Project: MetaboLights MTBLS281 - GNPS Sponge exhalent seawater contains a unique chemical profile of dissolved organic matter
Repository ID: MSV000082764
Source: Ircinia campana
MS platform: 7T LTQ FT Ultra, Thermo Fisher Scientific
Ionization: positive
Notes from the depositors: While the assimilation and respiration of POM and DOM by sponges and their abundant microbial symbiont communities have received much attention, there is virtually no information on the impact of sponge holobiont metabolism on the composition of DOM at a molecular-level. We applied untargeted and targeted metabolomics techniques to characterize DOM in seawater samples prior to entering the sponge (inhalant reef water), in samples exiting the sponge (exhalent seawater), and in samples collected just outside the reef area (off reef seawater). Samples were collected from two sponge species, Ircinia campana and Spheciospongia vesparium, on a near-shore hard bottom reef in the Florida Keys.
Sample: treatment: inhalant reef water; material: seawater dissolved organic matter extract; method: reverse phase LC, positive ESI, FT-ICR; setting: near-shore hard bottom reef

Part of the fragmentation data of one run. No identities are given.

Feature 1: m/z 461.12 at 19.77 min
175.158   55
216.909   68
227.212   112
234.991   51
255.278   66
272.885   68
279.088   54
315.071   140
316.229   60
333.317   213
334.179   41
369.212   63
373.213   41
375.047   61
397.193   43
398.129   40
399.348   120
401.275   48
407.096   77
415.084   121
415.725   48
424.467   147
425.313   248
430.081   72
433.130   44
442.281   506
443.153   1000
444.139   83

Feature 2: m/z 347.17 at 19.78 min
165.073   27
205.037   29
208.077   35
217.138   57
229.117   32
231.095   27
245.251   28
247.230   84
259.017   244
268.909   46
272.165   29
272.991   279
283.114   86
286.296   69
287.039   28
289.171   35
301.036   182
301.943   65
303.184   70
304.001   29
304.898   49
306.233   29
311.141   145
315.185   31
319.139   66
328.173   121
329.073   1000
330.075   36

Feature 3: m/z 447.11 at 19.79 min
301.240   39
303.096   41
319.255   119
320.249   48
332.758   40
366.346   41
373.165   38
374.448   35
382.278   39
383.063   165
384.393   41
385.017   33
387.368   60
401.112   254
401.874   69
403.359   84
404.246   57
410.236   38
411.251   99
416.250   42
417.190   157
418.202   64
428.118   189
429.063   782
430.237   51
431.216   205
432.153   1000
433.206   156

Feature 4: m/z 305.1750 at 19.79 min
122.989   26
158.854   22
189.007   37
191.166   34
211.214   22
214.964   25
221.212   43
225.210   21
227.065   32
231.186   25
241.195   37
241.995   26
242.983   24
245.060   52
246.214   33
247.110   42
249.242   28
259.051   140
260.327   31
261.042   76
263.116   45
269.230   99
273.071   40
277.132   49
287.041   1000
287.972   32

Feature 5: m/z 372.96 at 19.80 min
174.940   71
205.042   35
222.917   999
224.968   519
227.190   38
245.134   43
246.288   64
259.326   33
267.178   57
275.136   81
281.012   63
285.094   84
293.315   32
309.156   136
313.053   66
326.073   61
327.104   209
327.901   58
329.138   197
336.187   101
337.230   124
341.033   83
344.124   76
345.119   75
354.107   396
355.094   1000
358.150   35
360.722   36

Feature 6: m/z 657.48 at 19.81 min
232.957   60
287.288   51
326.999   106
351.100   64
406.723   187
417.244   53
419.084   118
449.260   57
499.382   73
508.092   75
510.962   84
522.960   88
525.157   142
528.818   140
529.320   56
540.402   69
571.302   80
592.711   74
594.263   87
595.263   143
612.958   328
614.010   54
621.440   168
628.668   109
629.421   93
639.141   1000
640.243   338
648.287   57

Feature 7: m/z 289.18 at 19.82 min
157.068   28
161.173   25
162.936   32
164.955   22
171.165   33
172.993   50
186.955   40
188.949   30
204.983   32
215.266   24
217.952   29
225.053   52
227.111   29
228.196   39
229.012   76
230.161   68
230.961   23
233.289   38
239.026   22
243.127   174
245.120   34
247.057   56
248.256   31
253.167   93
261.119   78
271.087   1000
272.040   100

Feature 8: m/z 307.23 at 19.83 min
125.078   21
126.983   34
174.998   21
187.167   29
205.036   25
209.068   21
219.162   207
221.076   64
229.249   59
233.127   26
237.036   24
247.132   73
248.980   84
251.100   38
261.032   122
262.119   36
263.255   42
263.992   22
271.164   134
275.072   33
279.133   22
288.311   40
289.166   1000
289.988   50

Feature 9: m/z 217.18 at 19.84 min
87.037   22
110.963   20
118.074   29
129.003   36
133.064   48
134.940   87
143.018   98
157.034   203
157.909   108
159.144   105
159.953   25
171.125   199
172.091   66
173.197   151
174.955   427
181.085   148
183.072   34
184.180   37
184.897   91
186.914   47
188.996   390
190.186   52
197.144   30
199.058   1000
201.158   33
202.235   22
202.964   69

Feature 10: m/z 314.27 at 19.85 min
170.052   21
171.932   109
186.002   23
190.028   24
197.079   25
199.131   30
201.155   28
232.133   31
241.288   56
242.103   24
252.212   31
255.240   24
257.194   22
268.776   28
270.153   77
273.198   44
282.071   45
286.745   26
296.149   1000
296.993   180
305.245   25

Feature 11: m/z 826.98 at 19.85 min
395.018   429
400.115   131
434.954   120
437.209   104
455.089   200
471.113   102
476.667   52
494.282   207
503.918   197
519.294   115
574.403   347
585.858   138
595.426   381
664.406   310
665.009   370
666.951   246
686.405   507
699.501   309
709.326   266
729.287   102
755.320   326
762.745   213
771.672   332
793.041   84
795.613   283
808.656   377
809.192   1000

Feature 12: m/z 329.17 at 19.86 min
133.064   20
136.938   33
187.010   23
200.912   25
203.071   25
213.048   27
217.001   42
227.018   56
229.048   29
242.085   50
242.914   25
249.072   35
251.198   43
255.204   26
265.168   28
267.313   27
269.149   175
270.003   41
273.112   84
283.025   174
285.017   75
286.142   49
287.254   60
292.919   103
301.068   32
311.160   1000
312.053   71

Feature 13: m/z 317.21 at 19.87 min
157.103   22
187.181   53
189.183   51
191.234   34
193.176   44
196.938   23
203.121   37
205.188   24
207.079   31
209.135   22
213.197   30
215.170   52
219.151   42
221.277   29
233.064   61
239.176   33
243.270   64
247.228   21
257.182   57
259.122   43
261.119   30
271.172   188
273.241   49
275.136   36
281.213   158
284.973   47
289.172   54
299.117   1000

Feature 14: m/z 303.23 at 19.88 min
120.995   21
133.132   22
149.152   45
176.160   22
184.975   27
190.854   20
193.071   36
201.080   32
207.053   56
223.007   23
225.059   53
229.059   171
233.024   29
238.966   24
241.093   30
243.240   60
244.116   39
245.240   29
249.218   29
257.189   122
258.140   25
259.071   31
261.260   28
267.023   109
271.248   46
275.335   42
285.124   1000
286.169   56

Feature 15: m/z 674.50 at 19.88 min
200.122   68
224.222   80
294.950   84
337.164   70
348.701   163
415.101   156
453.150   182
494.388   100
496.996   101
514.383   115
530.092   124
531.233   109
546.630   105
547.473   100
568.297   140
569.372   68
587.488   87
611.221   258
615.586   119
621.185   73
628.329   135
630.195   80
631.478   216
637.920   182
638.479   133
639.244   408
655.934   607
657.073   1000

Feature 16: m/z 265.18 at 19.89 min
139.013   22
146.949   32
151.028   31
179.154   40
191.134   84
193.194   25
201.103   27
203.232   20
205.203   133
207.082   37
208.969   46
219.102   241
219.961   33
221.013   43
223.130   60
223.990   32
229.185   29
233.190   28
235.081   33
237.161   145
247.034   1000
248.104   98
250.176   51

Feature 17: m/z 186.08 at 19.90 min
85.111   26
97.910   27
125.929   204
126.852   37
130.124   95
137.970   95
140.116   70
140.927   23
142.126   67
143.949   247
167.969   1000
169.109   42

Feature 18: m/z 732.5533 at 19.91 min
229.175   204
337.164   134
373.314   166
413.103   265
423.978   250
523.340   196
525.196   117
539.581   184
551.615   119
567.166   149
579.183   207
589.266   179
598.670   135
631.280   322
633.567   347
652.638   275
653.805   188
669.064   436
687.330   323
688.462   208
695.753   164
696.281   1000
699.750   245
703.953   125
705.199   143
714.367   958
715.205   725
728.887   386

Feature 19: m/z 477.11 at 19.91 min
243.066   58
285.261   72
295.979   49
312.796   69
331.253   88
345.159   86
347.416   52
349.248   95
350.156   41
374.175   47
376.999   61
386.064   53
395.262   46
412.684   53
413.322   134
414.101   64
415.256   48
423.186   65
431.076   238
432.083   102
440.205   47
441.056   220
444.218   50
446.368   78
449.220   49
458.323   417
459.169   1000
460.086   73

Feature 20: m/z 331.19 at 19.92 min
173.112   27
183.173   24
187.094   26
199.156   26
203.233   23
213.217   23
215.162   43
228.974   25
230.877   27
236.964   22
242.138   23
253.071   23
266.993   55
271.019   95
273.168   27
277.060   29
285.135   111
287.100   60
295.182   156
299.215   34
303.206   60
313.092   1000
314.137   45

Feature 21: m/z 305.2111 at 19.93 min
164.158   28
174.088   172
192.247   86
201.981   27
208.055   26
218.981   21
230.132   30
232.286   24
236.210   22
244.249   45
248.088   34
250.160   47
259.081   46
260.147   115
261.136   46
262.237   41
264.813   22
269.996   97
274.280   20
278.115   39
279.149   41
287.188   29
288.122   1000
289.061   114

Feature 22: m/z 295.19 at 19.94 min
138.967   62
160.985   35
169.092   27
175.115   25
179.064   29
181.081   28
195.184   29
196.909   23
203.091   26
207.859   24
213.146   24
215.201   36
217.125   40
220.953   660
225.004   52
235.114   80
237.141   67
238.183   32
239.058   480
249.165   199
250.208   43
250.995   53
259.210   146
262.879   49
267.166   104
277.127   1000
278.096   95
280.115   42

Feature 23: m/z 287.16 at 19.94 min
149.000   49
159.135   26
165.052   25
167.041   32
171.128   40
173.088   34
176.917   21
187.209   33
205.126   47
212.979   39
223.092   24
225.138   37
227.171   60
228.101   36
229.129   52
230.102   26
231.083   37
232.904   36
241.036   187
241.943   32
243.062   64
244.756   35
251.058   46
255.151   70
258.156   27
259.017   175
269.036   1000
270.285   28

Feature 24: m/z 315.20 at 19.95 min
114.919   39
161.099   27
172.152   21
172.864   26
175.028   27
180.960   34
187.173   22
188.140   30
201.127   22
209.245   26
219.045   36
227.093   22
229.114   31
237.202   25
241.198   68
243.166   43
250.960   21
253.167   44
254.909   42
259.219   24
269.033   101
269.960   29
271.119   31
273.129   139
279.024   61
287.219   81
297.108   1000
298.232   32

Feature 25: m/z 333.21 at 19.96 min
183.198   35
184.976   26
203.259   29
205.219   28
215.214   25
217.123   25
227.190   21
233.240   35
245.096   37
257.163   20
259.072   48
268.942   28
273.144   35
274.080   30
275.166   39
279.298   27
287.181   132
288.292   25
289.124   39
291.038   41
297.254   211
301.075   35
305.252   30
314.289   23
315.119   1000
316.321   21

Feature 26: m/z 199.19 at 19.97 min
68.935   125
78.948   62
81.108   111
82.055   116
82.971   255
83.964   146
95.946   84
96.941   167
98.028   142
100.059   71
114.932   64
120.865   93
122.079   165
123.137   83
139.072   110
143.059   76
153.033   165
154.203   77
155.937   78
156.901   112
158.045   183
163.191   107
164.143   74
166.992   144
171.154   132
181.046   1000
182.141   90
184.078   172

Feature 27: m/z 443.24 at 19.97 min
203.175   34
232.120   37
281.064   74
283.000   88
296.952   45
315.186   66
315.899   59
345.361   78
353.383   55
355.155   51
362.947   33
371.384   46
378.863   53
383.201   108
384.061   41
385.125   69
397.010   57
398.108   95
399.208   31
399.718   98
405.396   39
407.221   184
408.160   69
411.332   66
424.105   125
424.734   292
425.249   1000
426.180   123

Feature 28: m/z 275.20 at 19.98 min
171.175   24
175.172   34
189.211   39
197.244   52
201.084   101
202.819   28
205.037   46
211.110   41
215.014   96
215.974   45
216.973   21
219.148   72
229.168   243
231.194   39
232.070   24
233.256   77
234.197   32
239.074   155
243.165   28
245.236   48
247.117   157
257.114   1000
258.135   65
275.202   125

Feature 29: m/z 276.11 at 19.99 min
160.113   45
163.062   28
186.075   36
191.020   40
194.151   29
204.037   21
204.998   26
210.151   22
212.145   23
220.238   78
226.276   35
227.987   27
229.048   33
230.007   158
231.202   88
233.186   23
234.747   51
240.128   54
243.130   23
244.149   21
246.979   28
248.182   203
257.025   75
258.056   1000
259.093   83
261.996   33

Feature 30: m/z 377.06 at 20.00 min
151.077   25
161.115   21
187.145   25
193.119   36
203.027   20
205.204   37
220.982   73
231.140   121
249.207   228
280.020   24
285.256   24
296.146   23
303.316   48
313.035   66
315.202   56
317.214   32
318.289   30
328.882   34
331.195   92
332.166   40
333.281   28
335.095   41
341.208   158
345.304   42
358.134   198
359.058   1000

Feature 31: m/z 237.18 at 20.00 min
98.858   76
123.119   25
125.024   23
135.151   22
139.094   20
153.051   30
159.080   21
163.127   38
175.013   23
177.220   111
178.166   50
179.125   52
181.032   55
189.076   33
191.144   116
192.115   36
192.844   52
194.135   21
195.093   100
201.117   131
209.060   87
218.957   1000
220.055   34
222.200   42

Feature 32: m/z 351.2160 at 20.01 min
205.193   40
224.144   42
239.192   32
257.071   32
261.124   51
263.196   62
271.202   30
277.220   32
286.910   21
289.913   25
291.194   44
297.283   40
305.121   205
315.093   208
319.196   32
321.337   38
323.236   20
330.326   25
333.095   1000
334.065   81

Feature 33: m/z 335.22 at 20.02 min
205.081   31
207.010   24
233.206   43
235.195   31
247.220   28
265.016   22
271.073   46
275.080   26
276.044   24
277.129   21
285.344   28
289.278   116
291.101   21
292.067   33
297.183   25
299.232   193
307.072   55
317.117   1000
317.948   30

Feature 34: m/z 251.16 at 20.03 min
120.908   39
133.155   25
135.059   25
151.069   62
152.193   24
159.083   32
161.183   26
165.209   86
167.063   44
175.203   35
177.089   70
179.152   67
182.046   27
187.213   29
191.200   157
192.082   33
193.053   35
195.161   33
205.061   131
205.920   29
207.212   36
209.245   108
215.067   69
219.100   50
221.947   30
223.129   105
233.076   1000
233.989   81

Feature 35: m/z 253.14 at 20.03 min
109.129   26
119.024   45
138.032   22
147.128   52
151.051   59
155.038   22
159.012   31
161.194   26
179.090   458
181.169   30
183.050   31
185.140   31
192.016   33
193.203   121
194.080   60
195.198   41
197.080   61
199.190   24
207.231   113
208.152   50
209.209   39
211.071   152
217.003   148
221.126   300
225.075   550
234.204   43
235.065   1000
236.206   132

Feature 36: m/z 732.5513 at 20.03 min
335.330   141
375.061   489
405.201   133
411.386   169
448.062   135
468.247   219
500.084   385
508.467   189
512.231   197
526.397   186
587.256   139
588.104   175
605.301   357
609.092   394
615.172   173
629.482   140
638.372   107
651.263   222
667.137   209
671.224   165
675.437   310
679.342   124
684.448   119
687.558   194
696.963   271
714.746   1000
715.257   979
715.779   119

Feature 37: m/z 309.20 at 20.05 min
193.038   22
215.031   25
219.025   23
221.049   25
226.824   38
231.291   22
233.897   22
235.251   27
237.120   24
239.159   24
247.029   34
249.206   56
263.023   212
267.126   65
267.770   26
273.154   115
277.063   26
279.974   22
281.224   43
291.111   1000
292.114   41

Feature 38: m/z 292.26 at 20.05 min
99.040   24
164.990   23
204.146   91
210.264   34
218.057   20
219.137   1000
221.177   22
222.229   66
228.132   24
230.247   38
232.221   66
233.082   64
234.265   25
235.050   24
245.978   181
247.217   66
249.075   94
249.970   30
256.216   41
260.320   66
264.223   37
265.235   38
274.115   635
275.274   116
283.137   33

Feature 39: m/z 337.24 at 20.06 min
141.039   20
173.094   35
248.026   31
249.237   31
263.213   21
273.107   39
277.002   106
283.054   28
291.178   124
291.997   40
293.308   46
294.214   35
295.267   43
296.112   24
301.206   154
305.326   24
309.269   31
319.177   1000
320.082   67

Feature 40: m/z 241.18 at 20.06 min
156.015   26
169.048   28
173.178   30
180.159   34
180.979   26
182.998   47
185.155   98
194.993   131
197.132   43
199.052   151
200.144   26
205.126   79
209.004   36
213.219   98
223.016   1000
223.794   100

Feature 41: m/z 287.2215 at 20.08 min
151.115   39
160.210   49
175.212   40
177.978   34
190.948   29
199.138   28
202.032   32
218.025   35
226.072   24
232.163   23
233.145   28
242.074   233
243.104   119
244.160   34
245.073   60
252.149   116
256.084   72
257.085   39
260.270   56
261.032   21
270.148   1000
271.074   151

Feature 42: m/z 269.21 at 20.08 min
155.004   37
167.189   22
171.059   103
209.201   25
213.033   29
215.154   38
223.038   112
224.220   35
225.000   34
226.141   28
227.007   75
233.136   40
241.006   39
251.022   1000
252.263   28

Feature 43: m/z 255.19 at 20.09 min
130.059   33
151.142   41
157.007   22
172.941   34
177.148   21
180.998   34
182.124   25
191.207   22
194.990   64
196.192   67
198.980   92
201.182   23
209.153   104
211.033   62
213.197   53
218.954   35
223.078   71
227.147   51
237.004   1000
238.058   45
240.080   37

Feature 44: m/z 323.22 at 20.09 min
139.089   29
139.966   20
179.087   30
192.771   25
221.157   28
229.073   22
241.031   37
245.192   22
246.196   33
247.286   33
257.017   27
259.128   29
261.084   61
263.135   104
264.306   30
267.114   24
268.011   68
277.157   184
278.076   33
279.340   43
287.011   148
291.142   93
294.991   37
305.062   1000
306.064   52
307.949   36

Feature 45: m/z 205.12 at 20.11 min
98.953   23
125.951   34
126.994   76
145.038   52
146.977   202
149.045   186
159.197   106
159.946   39
161.080   129
161.858   35
163.066   183
164.028   44
168.960   58
176.068   21
177.176   272
184.196   76
187.060   1000
188.027   25
189.001   23

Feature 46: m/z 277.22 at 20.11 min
121.077   30
161.135   50
171.135   27
175.053   88
176.928   90
189.190   52
193.117   34
203.106   49
204.183   42
205.107   28
213.045   42
215.144   31
217.169   75
219.129   73
221.209   67
227.023   51
231.143   362
231.944   60
233.145   51
235.139   161
241.175   41
243.048   32
245.208   58
247.095   28
249.191   156
259.120   1000
260.195   42
262.241   82

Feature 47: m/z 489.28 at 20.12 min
187.235   31
203.073   47
279.232   41
313.010   38
316.115   47
343.407   31
347.359   79
360.935   79
362.198   38
399.402   35
404.259   38
417.315   46
425.433   41
427.240   68
429.216   122
431.189   57
435.212   33
443.215   158
444.109   38
445.422   127
446.441   33
451.289   67
452.439   38
453.187   172
461.748   43
470.406   141
471.201   1000
472.117   124

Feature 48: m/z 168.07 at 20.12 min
95.890   25
107.917   67
108.958   44
109.921   28
111.939   21
121.978   27
123.073   23
123.972   126
126.016   1000
127.000   92
138.012   269
140.138   190
149.955   406
151.008   46

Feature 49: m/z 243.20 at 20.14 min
161.130   29
169.111   92
172.070   25
175.071   27
183.127   46
184.205   34
187.212   20
197.077   137
197.978   50
198.977   40
200.048   25
201.180   76
202.058   40
206.972   74
210.907   31
214.986   111
222.124   25
225.060   1000
226.064   62

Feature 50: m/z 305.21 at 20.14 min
177.148   23
179.130   24
189.165   40
191.093   49
217.081   51
225.104   28
230.919   34
233.040   33
241.144   87
245.152   68
246.980   20
249.138   32
259.111   115
260.061   57
261.024   24
262.201   29
263.111   56
269.131   183
277.110   94
286.249   21
287.118   1000
288.031   119

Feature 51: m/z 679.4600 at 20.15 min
210.855   73
263.184   94
304.303   57
337.310   58
383.410   94
409.268   80
425.959   118
445.371   75
513.210   92
534.109   111
547.359   99
552.198   76
555.933   60
563.513   60
579.803   57
598.960   88
614.342   59
619.501   66
635.085   108
635.901   105
638.071   118
638.810   168
643.063   224
647.399   84
648.361   148
650.827   100
661.285   1000
662.325   202
